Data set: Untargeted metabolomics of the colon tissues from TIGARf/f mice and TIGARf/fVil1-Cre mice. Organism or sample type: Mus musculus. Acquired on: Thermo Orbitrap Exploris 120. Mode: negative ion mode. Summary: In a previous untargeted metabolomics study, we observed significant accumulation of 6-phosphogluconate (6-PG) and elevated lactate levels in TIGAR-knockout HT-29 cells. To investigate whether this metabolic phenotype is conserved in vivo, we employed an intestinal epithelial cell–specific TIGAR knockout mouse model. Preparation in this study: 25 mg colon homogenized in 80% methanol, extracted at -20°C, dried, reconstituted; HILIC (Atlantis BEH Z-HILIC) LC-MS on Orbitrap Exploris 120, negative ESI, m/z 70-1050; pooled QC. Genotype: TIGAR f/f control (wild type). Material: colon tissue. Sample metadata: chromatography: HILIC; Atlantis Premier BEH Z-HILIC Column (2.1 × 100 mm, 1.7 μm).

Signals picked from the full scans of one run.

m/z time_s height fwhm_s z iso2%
130.0874 191 7.8e5 3 - -
256.0677 191 6.8e5 5 1 -
85.0043 191 3.7e5 8 - -
196.0591 191 1.1e6 5 - -
111.0200 191 3.7e5 2 - -
187.0419 191 1.4e6 1 - -
142.9986 191 7.6e5 5 - -
183.0663 191 7.4e5 4 1 -
168.9894 192 7.6e5 3 - -
181.0718 192 5.0e5 2 - -
350.1087 192 7.5e5 5 1 -
74.0247 192 6.0e5 2 - -
141.0169 192 2.5e6 2 - -
130.0874 192 7.1e5 2 - -
190.0438 192 6.1e5 2 - -
103.0401 192 1.9e6 3 - -
90.0279 193 4.4e5 1 - -
187.0419 193 1.2e6 2 - -
88.0404 193 6.6e5 2 - -
201.0255 194 3.6e6 7 1 15
141.0170 194 2.7e6 2 - -
130.0874 194 7.5e5 1 - -
202.0263 194 5.1e5 10 - -
250.0115 194 6.0e5 6 - -
190.0438 194 1.0e6 3 1 -
174.0170 194 7.6e5 3 1 -
274.0181 194 4.4e5 3 1 -
284.0517 194 3.9e5 3 1 -
119.9470 194 3.6e5 5 - -
141.0170 195 2.7e6 2 - -
134.8947 195 6.9e5 1 - -
202.0485 195 6.7e5 4 1 -
265.0442 195 1.5e6 3 - -
262.0697 195 7.3e5 4 1 -
99.0088 195 6.8e5 4 - -
217.0030 195 6.5e5 9 - -
83.0251 195 5.7e5 4 - -
383.1219 195 4.9e5 3 1 -
119.0503 195 4.0e5 6 1 -
163.0401 195 1.1e6 6 1 -
173.0091 195 6.7e5 4 - -
146.9660 196 3.4e6 12 - -
130.0874 196 6.5e5 17 - -
191.0197 196 7.3e5 2 - -
302.0729 196 4.2e5 7 - -
197.8079 197 1.3e6 5 - -
195.8108 197 9.6e5 3 - -
119.9470 197 8.8e5 4 - -
165.8373 197 6.2e5 1 - -
199.8050 197 7.6e5 4 - -
308.9376 198 2.9e6 2 1 60
116.0717 198 1.5e6 5 - -
206.0458 198 1.3e6 2 - -
198.9541 198 5.3e5 1 - -
126.9050 198 4.3e5 4 - -
226.0124 198 3.7e5 3 - -
94.9251 198 3.3e6 1 - -
175.0248 198 2.3e6 4 - -
80.9652 198 2.2e6 1 - -
113.0245 198 2.2e6 3 1 -
99.0088 198 2.1e6 2 1 -
149.0455 198 1.5e6 2 - -
135.8948 198 1.4e6 5 - -
238.0252 198 1.3e6 4 - -
402.1168 198 1.2e6 3 1 28
74.0248 198 8.7e5 3 - -
146.0459 198 8.7e5 2 - -
128.0353 198 8.5e5 1 - -
387.0723 198 8.2e5 2 - -
201.1132 198 7.5e5 2 - -
349.0578 198 6.9e5 7 - -
311.9927 198 6.9e5 2 - -
112.9881 198 5.8e5 4 - -
237.0881 198 5.5e5 2 - -
122.9758 198 5.1e5 4 - -
102.0197 198 4.8e5 2 - -
411.1088 198 4.4e5 2 - -
344.1457 198 3.8e5 3 - -
109.0295 198 3.7e5 3 - -
265.0376 198 3.7e5 2 - -
225.0517 198 3.6e5 2 - -
161.0092 198 3.6e5 4 - -
301.0566 198 3.4e5 2 - -
162.8392 198 1.5e6 12 - -
128.8921 198 1.2e6 1 - -
82.0298 198 1.2e6 1 - -
298.0812 198 6.2e5 2 - -
276.0573 198 5.2e5 4 - -
116.0353 198 5.0e5 2 - -
337.0392 198 4.4e5 2 - -
293.1758 198 4.2e5 2 - -
248.0776 198 4.1e5 2 - -
240.0223 198 3.9e5 4 - -
345.1774 198 3.9e5 2 - -
419.0862 198 3.9e5 2 - -
129.0194 198 3.4e6 7 - -
350.1087 198 3.0e6 3 1 -
300.0395 198 2.9e6 4 1 6
467.1920 198 2.6e6 3 1 -
119.0350 198 2.4e6 3 - -
204.0877 198 2.3e6 3 1 -
245.0434 198 2.0e6 3 1 42
207.0682 198 2.0e6 3 1 82
136.0074 198 1.5e6 2 - -
71.0138 198 1.5e6 2 - -
85.0295 198 1.4e6 6 - -
268.8010 198 9.4e5 3 - -
147.0299 198 6.9e5 5 - -
208.9858 198 6.8e5 5 - -
201.0172 198 6.7e5 3 - -
313.0565 198 6.3e5 5 - -
294.9935 198 5.5e5 4 - -
255.1351 198 5.5e5 2 - -
469.2077 198 5.2e5 3 - -
266.8039 198 4.6e5 3 - -
249.0244 198 4.6e5 2 - -
203.1037 198 4.3e5 4 - -
192.0336 198 4.2e5 5 - -
186.0772 198 4.1e5 2 - -
279.0893 198 3.7e5 2 - -
163.0610 198 3.6e5 2 - -
283.0482 198 3.5e5 2 - -
103.0037 198 3.4e5 6 - -
182.9300 199 3.6e6 2 1 45
173.0091 199 2.6e6 5 1 -
217.0298 199 2.6e6 3 - -
191.0197 199 1.9e6 2 - -
142.9986 199 1.9e6 3 1 -
160.8420 199 1.8e6 8 - -
273.9894 199 1.8e6 2 1 88
87.0087 199 1.6e6 4 - -
284.0491 199 1.6e6 2 - -
101.0244 199 1.5e6 4 - -
194.9058 199 1.5e6 4 - -
267.0349 199 1.4e6 2 - -
88.0404 199 1.2e6 20 - -
126.0197 199 1.1e6 3 - -
111.0088 199 1.1e6 5 - -
463.1221 199 8.8e5 3 - -
162.0561 199 8.5e5 8 - -
208.9346 199 8.2e5 2 - -
179.0561 199 7.5e5 7 - -
300.9681 199 6.6e5 2 - -
176.0564 199 6.6e5 3 - -
276.9779 199 5.7e5 3 - -
210.8423 199 5.5e5 3 - -
166.9838 199 5.2e5 3 - -
206.0718 199 4.8e5 4 - -
83.0138 199 4.6e5 4 - -
161.0455 199 4.6e5 2 - -
433.1135 199 4.5e5 2 - -
126.9051 199 4.4e5 2 - -
229.1445 199 4.2e5 4 - -
313.0400 199 4.0e5 3 - -
132.0666 199 3.8e5 3 - -
363.0222 199 3.7e5 2 - -
266.0385 199 3.6e5 2 - -
150.8867 199 3.6e5 3 - -
177.0405 199 3.6e5 3 - -
324.0725 199 3.5e5 3 - -
309.9361 199 3.5e5 2 - -
240.0806 199 3.4e5 4 - -
286.0449 199 3.4e5 2 - -
128.0353 199 2.8e6 1 - -
198.9543 199 2.5e6 2 - -
241.0013 199 1.1e6 4 - -
360.0709 199 9.1e5 3 - -
306.0766 199 7.2e5 6 - -
209.9490 199 6.3e5 3 - -
270.7980 199 5.2e5 4 - -
169.8315 199 4.8e5 4 - -
207.9788 199 4.3e5 2 - -
282.0335 199 4.3e5 4 - -
277.9838 199 4.0e5 2 - -
163.0612 199 3.9e5 2 - -
210.9316 199 3.8e5 2 - -
267.0735 199 3.7e5 9 - -
167.0210 199 1.8e6 1 - -
208.8453 199 3.4e5 4 - -
191.0197 199 1.9e6 2 - -
71.0138 199 9.9e5 2 - -
160.0615 199 7.1e5 4 - -
330.9190 199 5.1e5 3 - -
74.9619 199 4.5e5 4 - -
199.9539 199 4.5e5 12 - -
257.9247 199 4.0e5 4 - -
311.9120 199 3.4e5 4 - -
276.9316 200 3.3e6 15 - -
198.9543 200 3.2e6 14 - -
159.9055 200 1.8e6 4 - -
187.0419 200 1.7e6 4 - -
164.8379 200 1.6e6 5 - -
218.1034 200 1.6e6 9 - -
258.9210 200 1.3e6 5 - -
283.0298 200 1.2e6 6 - -
96.9221 200 1.2e6 9 - -
312.9083 200 1.2e6 5 1 46
110.9758 200 9.7e5 5 - -
275.9353 200 9.2e5 10 - -
319.0065 200 8.8e5 9 - -
